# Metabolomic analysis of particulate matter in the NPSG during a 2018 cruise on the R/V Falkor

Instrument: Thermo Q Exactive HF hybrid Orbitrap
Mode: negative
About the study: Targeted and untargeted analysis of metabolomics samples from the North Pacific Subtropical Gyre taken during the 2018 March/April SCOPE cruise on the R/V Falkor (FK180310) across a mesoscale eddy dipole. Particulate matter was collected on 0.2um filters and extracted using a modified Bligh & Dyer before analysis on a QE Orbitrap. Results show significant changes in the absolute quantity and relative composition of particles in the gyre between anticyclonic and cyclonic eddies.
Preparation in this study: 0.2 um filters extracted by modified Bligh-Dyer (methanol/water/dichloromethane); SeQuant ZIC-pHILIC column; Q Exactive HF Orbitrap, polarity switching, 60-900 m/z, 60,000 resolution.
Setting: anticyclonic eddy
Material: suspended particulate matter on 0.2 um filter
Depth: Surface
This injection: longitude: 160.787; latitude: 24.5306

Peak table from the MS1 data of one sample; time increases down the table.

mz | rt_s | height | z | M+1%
352.146 | 658 | 2.9e5 | - | -
60.973 | 658 | 1.2e5 | - | -
74.024 | 658 | 1.2e5 | - | -
173.977 | 658 | 1.1e5 | - | -
97.040 | 658 | 9.1e4 | - | -
163.062 | 659 | 3.7e5 | - | -
90.009 | 659 | 2.5e5 | - | -
66.009 | 659 | 2.2e5 | - | -
96.911 | 659 | 1.9e5 | - | -
108.019 | 659 | 1.6e5 | - | -
96.056 | 659 | 1.4e5 | - | -
198.078 | 659 | 1.2e5 | - | -
133.040 | 659 | 1.1e5 | - | -
150.959 | 659 | 9.4e4 | - | -
61.009 | 660 | 1.6e5 | - | -
172.062 | 660 | 1.2e5 | - | -
201.113 | 660 | 8.3e4 | - | -
65.013 | 661 | 3.7e5 | - | -
61.004 | 661 | 1.3e5 | - | -
111.019 | 661 | 1.1e5 | - | -
60.957 | 662 | 2.5e5 | - | -
179.056 | 662 | 1.7e5 | - | -
329.031 | 662 | 1.4e5 | - | -
113.060 | 662 | 1.1e5 | - | -
214.080 | 663 | 9.3e4 | - | -
214.070 | 664 | 5.4e5 | - | -
60.974 | 664 | 1.4e5 | - | -
134.984 | 664 | 8.0e4 | - | -
60.870 | 664 | 4.3e5 | - | -
61.002 | 664 | 3.7e5 | - | -
61.027 | 665 | 3.0e5 | - | -
138.066 | 665 | 1.6e5 | - | -
114.019 | 665 | 1.1e5 | - | -
105.045 | 666 | 5.5e5 | - | -
120.056 | 666 | 5.3e5 | - | -
130.040 | 666 | 4.9e5 | - | -
121.051 | 666 | 4.4e5 | - | -
92.024 | 666 | 4.0e5 | - | -
171.067 | 666 | 3.9e5 | - | -
118.040 | 666 | 3.7e5 | - | -
